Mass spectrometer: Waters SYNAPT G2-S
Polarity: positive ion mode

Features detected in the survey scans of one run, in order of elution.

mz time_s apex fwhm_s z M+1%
158.964 42 4.0e4 20 - -
203.052 46 1.5e5 12 1 6
118.086 46 1.7e4 20 - -
144.102 46 1.3e4 12 1 7
365.104 46 1.1e4 17 1 15
158.117 51 1.6e4 13 - -
261.130 62 1.6e5 20 - -
305.156 62 1.1e5 12 1 13
120.081 62 6.8e4 17 1 8
217.104 62 2.4e4 15 - -
188.070 62 1.6e4 12 1 13
103.054 62 8.5e3 17 - -
146.060 62 8.4e3 12 - -
166.086 62 6.7e3 17 - -
160.076 62 5.7e3 20 1 13
283.174 62 5.4e3 17 - -
225.073 62 5.3e3 17 - -
114.984 74 5.2e3 32 1 8
221.078 79 7.6e3 23 - -
191.941 79 5.7e3 60 - -
141.959 91 8.1e3 60 1 8
113.964 102 1.2e4 313 - -
120.081 115 1.4e4 15 1 9
189.043 119 7.5e3 16 - -
262.085 119 5.3e3 12 - -
188.070 122 8.6e3 15 - -
217.104 122 6.1e3 12 - -
146.060 122 5.1e3 15 - -
393.208 127 5.0e5 17 1 15
371.226 127 3.2e4 17 1 15
409.181 127 1.4e4 17 - -
261.130 127 1.3e4 12 - -
388.252 127 7.5e3 20 - -
205.090 127 5.3e3 17 - -
437.233 130 7.5e5 17 1 17
305.156 130 2.2e5 13 - -
415.251 130 5.4e4 24 - -
457.179 130 1.9e4 28 - -
133.086 130 7.0e3 17 1 5
283.174 130 5.2e3 21 - -
349.182 135 4.6e5 17 1 13
481.259 135 4.0e5 17 1 19
327.200 135 2.2e4 12 - -
333.187 135 6.2e3 17 - -
525.285 139 4.2e5 17 - -
569.311 143 1.8e5 12 - -
296.150 143 2.9e4 28 - -
437.234 147 2.1e5 17 1 17
318.163 147 2.4e4 12 1 12
415.252 147 1.6e4 17 1 18
227.088 150 1.2e4 15 - -
481.259 155 2.1e5 17 - -
209.078 155 3.9e4 45 - -
459.277 155 1.8e4 20 - -
285.130 155 7.6e3 32 1 11
525.285 167 8.6e4 13 1 22
271.114 167 5.4e3 37 - -
569.312 179 3.4e4 12 - -
296.150 179 6.7e3 12 - -
241.104 207 6.6e4 25 - -
549.181 256 1.1e4 15 1 21
179.064 259 1.6e5 12 - -
198.033 263 2.0e4 20 1 10
283.049 263 2.0e4 15 1 21
313.161 263 1.2e4 15 1 16
139.007 263 1.0e4 15 - -
215.127 263 8.4e3 32 - -
320.000 263 8.3e3 15 1 22
155.987 263 7.0e3 15 - -
245.031 263 6.6e3 15 - -
430.127 268 1.4e5 12 1 31
415.162 268 7.3e4 12 - -
255.119 268 7.0e4 23 1 12
211.094 268 6.1e4 15 1 9
233.075 268 5.7e4 12 - -
227.059 268 4.1e4 15 - -
433.134 268 2.4e4 12 - -
209.048 268 1.1e4 15 - -
125.096 268 8.2e3 15 - -
277.101 268 8.2e3 17 - -
243.031 268 7.9e3 15 - -
171.101 268 5.2e3 15 - -
195.912 299 8.3e3 104 1 12
137.988 304 7.9e3 305 - -
152.016 312 2.1e4 15 1 9
190.933 319 7.4e3 109 - -
268.910 332 6.6e3 101 1 22
299.145 332 6.3e3 16 - -
755.366 332 6.1e3 25 - -
755.615 332 5.5e3 16 - -
715.193 355 1.4e4 20 - -
715.028 355 1.2e4 17 3 90
748.622 368 6.4e3 16 - -
847.553 372 1.2e4 21 - -
847.642 372 1.1e4 12 - -
848.412 372 1.1e4 12 - -
811.571 372 1.0e4 17 - -
811.666 372 1.0e4 26 - -
810.751 372 1.0e4 12 - -
810.965 372 9.3e3 24 - -
811.615 372 9.0e3 21 - -
849.188 372 7.5e3 16 - -
847.702 372 6.3e3 12 - -
810.712 372 5.4e3 16 - -
848.465 372 5.3e3 12 2 106
848.098 372 5.2e3 21 - -
849.732 376 1.2e4 16 - -
813.703 376 8.1e3 21 - -
849.054 376 7.4e3 21 - -
849.644 376 7.2e3 29 - -
849.096 376 6.7e3 21 - -
813.836 376 6.7e3 12 - -
813.090 376 6.6e3 21 - -
812.962 376 6.4e3 16 - -
813.487 376 5.9e3 21 - -
779.841 376 5.6e3 17 - -
849.321 376 5.6e3 21 - -
269.135 381 1.6e6 12 1 11
229.143 381 4.8e5 12 - -
171.101 381 7.2e4 12 - -
295.150 381 8.7e3 17 - -
551.336 389 8.6e3 17 - -
595.363 393 9.6e3 17 - -
639.388 398 1.0e4 16 - -
683.414 398 6.0e3 16 1 34
375.215 401 6.2e3 21 - -
419.241 405 5.6e3 24 - -
283.150 410 9.7e4 12 - -
243.158 410 4.1e4 12 - -
653.404 410 1.4e4 13 1 38
382.223 413 1.5e4 17 - -
697.430 413 1.4e4 22 - -
404.235 413 1.3e4 17 - -
360.210 413 9.3e3 13 - -
741.457 413 9.3e3 17 - -
426.249 413 9.1e3 17 - -
785.484 413 6.1e3 17 1 27
213.145 418 1.6e4 13 - -
470.274 418 1.0e4 21 2 52
448.261 418 9.8e3 22 2 48
492.287 418 9.5e3 17 2 38
514.301 418 6.3e3 21 2 62
536.313 418 5.1e3 17 - -
433.256 427 2.8e4 16 2 43
455.269 427 2.5e4 16 2 48
477.282 427 2.4e4 16 2 42
411.243 427 2.4e4 16 2 35
499.295 427 2.0e4 16 2 51
355.261 427 1.8e4 16 - -
521.308 427 1.6e4 16 2 47
667.420 427 1.5e4 21 - -
711.445 427 1.5e4 16 - -
543.322 427 1.2e4 16 2 55
623.393 427 9.8e3 21 - -
799.497 427 9.5e3 16 - -
367.218 427 9.4e3 12 - -
565.334 427 8.3e3 16 2 62
843.524 427 7.1e3 16 - -
261.109 430 2.1e4 17 1 12
587.347 430 6.4e3 21 2 46
609.361 430 5.3e3 21 2 50
167.994 434 6.5e3 21 - -
484.290 439 3.3e4 17 2 44
462.277 439 3.1e4 17 2 53
506.303 439 3.0e4 17 2 49
418.252 439 2.5e4 13 - -
550.329 439 2.3e4 17 2 51
572.342 439 2.0e4 17 2 53
396.238 439 1.8e4 13 - -
769.487 439 1.4e4 13 - -
594.354 439 1.4e4 17 2 58
440.766 439 1.3e4 22 - -
528.817 439 1.3e4 26 - -
725.461 439 1.3e4 13 - -
616.366 439 1.1e4 17 2 55
638.380 439 7.5e3 21 2 52
250.177 443 7.2e4 13 - -
491.279 443 5.7e3 17 - -
244.263 448 5.8e4 17 1 15
257.174 448 4.9e4 29 1 15
535.323 448 3.8e4 17 2 50
557.336 448 3.5e4 14 2 57
579.350 448 3.5e4 14 2 53
513.310 448 3.2e4 14 1 22
601.363 448 2.7e4 17 2 63
623.376 448 2.4e4 17 2 56
645.388 448 1.3e4 17 2 75
667.902 448 5.7e3 17 - -
171.101 448 5.4e3 17 - -
288.289 451 3.2e5 14 - -
501.295 451 5.6e3 38 - -
608.370 456 3.8e4 21 - -
630.382 456 3.3e4 12 - -
652.396 456 2.4e4 16 2 70
586.859 456 2.1e4 12 - -
674.409 456 1.7e4 16 2 68
457.269 456 9.2e3 12 - -
442.594 456 8.0e3 12 3 60
471.944 456 7.9e3 16 3 76
486.617 456 7.2e3 46 - -
139.988 456 6.4e3 118 - -
530.645 456 5.8e3 25 - -
597.379 456 5.7e3 26 - -
542.330 460 3.6e4 12 - -
520.318 460 3.5e4 12 - -
440.264 460 1.1e4 12 - -
484.288 460 9.0e3 17 - -
528.313 460 7.5e3 17 - -
549.321 460 6.3e3 30 - -
593.347 460 6.2e3 12 - -
681.426 463 4.1e4 25 - -
725.453 463 2.4e4 16 - -
769.481 463 1.2e4 30 - -
418.251 463 1.2e4 12 - -
557.336 468 1.9e4 17 - -
521.300 468 6.5e3 29 - -
519.311 468 6.3e3 30 - -
447.271 472 4.2e4 21 2 43
425.259 472 4.0e4 12 2 41
469.285 472 3.4e4 17 2 46
827.527 472 2.4e4 12 - -
674.408 472 1.6e4 17 2 65
718.433 472 7.4e3 14 - -
696.924 472 7.4e3 30 - -
542.331 477 9.2e4 14 2 54
695.451 477 5.8e4 14 - -
586.357 477 5.8e4 17 2 58
564.845 477 4.2e4 14 - -
608.369 477 4.1e4 17 2 61
630.383 477 2.8e4 17 2 74
403.246 477 2.8e4 17 - -
652.395 477 2.3e4 17 - -
550.322 477 2.1e4 47 - -
561.866 477 1.6e4 26 2 70
583.879 477 1.2e4 26 2 70
605.892 477 1.0e4 30 - -
531.340 477 9.7e3 26 - -
535.648 477 8.0e3 42 - -
553.352 477 7.6e3 30 - -
616.360 477 7.1e3 30 - -
570.344 477 6.4e3 21 - -
627.906 477 6.2e3 22 - -
506.636 477 5.3e3 25 - -
498.305 481 1.2e5 21 2 48
476.293 481 1.1e5 12 2 48
520.318 481 1.0e5 17 2 55
681.918 481 3.6e4 12 - -
703.429 481 3.3e4 17 1 33
506.297 481 2.3e4 26 - -
461.941 481 2.2e4 21 - -
476.616 481 2.0e4 26 3 66
725.944 481 1.6e4 17 2 50
539.854 481 1.5e4 22 - -
505.966 481 1.5e4 30 - -
517.840 481 1.5e4 22 - -
678.938 481 1.4e4 21 2 74
491.625 481 1.3e4 26 - -
747.455 481 1.2e4 30 - -
487.314 481 1.1e4 22 - -
689.406 481 1.1e4 22 - -
670.424 481 9.7e3 26 - -
700.951 481 9.5e3 17 - -
599.022 481 9.4e3 42 - -
526.317 481 8.0e3 17 - -
592.362 481 7.3e3 30 - -
628.372 481 5.2e3 33 - -
593.364 486 1.9e5 16 2 59
615.377 486 1.4e5 12 2 62
454.279 486 1.1e5 25 2 44
432.266 486 1.1e5 12 - -
637.390 486 9.4e4 21 2 64
659.403 486 6.2e4 16 2 65
590.887 486 3.7e4 21 - -
525.313 486 3.0e4 39 3 79
612.899 486 3.0e4 12 2 74
623.368 486 2.7e4 16 2 47
601.352 486 2.6e4 16 - -
539.988 486 2.4e4 16 3 78
634.913 486 2.4e4 25 2 72
582.372 486 2.2e4 39 - -
776.978 486 2.0e4 25 - -
604.386 486 1.7e4 16 - -
656.927 486 1.6e4 21 2 75
645.382 486 1.5e4 26 2 62
554.997 486 1.5e4 44 3 81
626.396 486 1.4e4 39 - -
432.590 486 1.1e4 21 - -
569.674 486 1.1e4 26 - -
648.413 486 9.9e3 21 - -
647.387 486 9.4e3 34 3 72
515.967 486 7.4e3 42 - -
784.465 486 5.4e3 33 - -
549.338 489 2.5e5 21 2 54
571.352 489 1.8e5 18 2 59
753.491 489 1.2e5 13 - -
710.437 489 8.6e4 26 2 68
732.450 489 5.2e4 21 2 75
481.288 489 4.4e4 21 3 72
495.963 489 3.9e4 16 3 78
546.861 489 3.8e4 26 - -
754.462 489 3.5e4 21 2 77
568.874 489 3.2e4 26 2 67
510.638 489 3.1e4 16 3 82
707.959 489 2.5e4 26 2 78
538.346 489 2.3e4 21 - -
560.868 489 2.0e4 21 - -
603.360 489 2.0e4 39 3 86
560.361 489 1.7e4 21 - -
729.972 489 1.7e4 26 2 71
813.493 489 1.5e4 18 - -
699.444 489 1.5e4 39 - -
618.037 489 1.3e4 39 3 83
721.459 489 1.0e4 26 - -
751.981 489 9.6e3 43 2 103
743.979 489 9.1e3 21 - -
632.711 489 9.1e3 39 - -
625.374 489 8.4e3 39 - -
713.425 489 6.5e3 30 - -
505.313 493 2.7e5 21 2 50
644.398 493 2.3e5 13 2 64
527.326 493 2.2e5 13 2 54
483.301 493 2.0e5 13 - -
666.412 493 1.7e5 16 2 64
688.424 493 1.1e5 13 2 70
641.920 493 5.3e4 13 2 71
544.661 493 4.5e4 21 3 80
663.933 493 4.4e4 21 2 71
529.986 493 4.1e4 25 3 90
710.469 493 4.1e4 13 - -
559.336 493 3.6e4 16 3 90
466.613 493 3.6e4 21 3 79
633.408 493 3.3e4 26 - -
805.496 493 3.0e4 21 2 78
685.946 493 2.9e4 25 2 71
451.937 493 2.9e4 21 3 76
655.419 493 2.6e4 25 - -
574.010 493 2.5e4 34 - -
652.889 493 2.4e4 21 - -
588.685 493 2.1e4 39 - -
677.434 493 1.9e4 25 2 98
652.058 493 1.1e4 39 - -
581.349 493 8.9e3 34 - -
666.734 493 8.8e3 34 - -
613.368 493 8.8e3 42 - -
815.492 493 8.0e3 39 - -
578.360 498 3.5e5 14 2 58
600.372 498 3.2e5 14 2 60
622.386 498 2.0e5 18 2 63
461.287 498 1.9e5 26 - -
739.457 498 1.1e5 18 2 75
608.363 498 7.2e4 27 - -
597.895 498 6.8e4 26 2 62
761.471 498 6.3e4 21 2 80
500.636 498 5.7e4 14 3 80
485.960 498 5.2e4 21 3 76
515.310 498 5.0e4 30 3 68
619.908 498 4.6e4 26 2 70
783.481 498 4.1e4 34 2 70
589.382 498 4.0e4 26 - -
611.392 498 2.6e4 30 - -
491.289 498 2.5e4 42 - -
608.032 498 2.5e4 34 - -
758.994 498 1.9e4 18 2 82
747.953 498 1.8e4 42 - -
259.169 498 1.7e4 52 - -
622.708 498 1.7e4 43 3 107
447.261 498 1.4e4 21 - -
750.481 498 1.4e4 21 - -
727.440 498 1.4e4 57 - -
631.374 498 1.3e4 13 - -
781.004 498 1.1e4 39 - -
771.466 498 1.1e4 39 - -
598.688 498 9.2e3 42 - -
669.399 498 7.5e3 35 - -
556.347 502 3.8e5 21 2 56
534.334 502 3.2e5 13 2 54
673.419 502 2.6e5 13 2 68
695.432 502 2.1e5 21 2 66
717.445 502 1.4e5 18 2 75
564.338 502 9.1e4 18 - -
670.941 502 6.8e4 13 2 68
692.954 502 5.4e4 25 2 75
681.409 502 5.3e4 14 1 37
471.285 502 5.0e4 21 - -
564.008 502 4.9e4 21 - -
549.667 502 4.8e4 21 3 55
586.349 502 4.6e4 18 - -
662.428 502 4.5e4 25 - -
812.503 502 3.8e4 27 2 103
578.683 502 3.4e4 34 3 104
684.946 502 3.4e4 25 - -
834.517 502 3.1e4 25 2 86
706.454 502 2.6e4 34 2 97
703.921 502 2.5e4 18 - -
564.676 502 2.5e4 21 - -
562.354 502 2.0e4 25 - -
642.055 502 1.8e4 38 - -
656.731 502 1.3e4 34 3 107
252.162 502 1.1e4 38 - -
274.175 502 9.7e3 39 - -
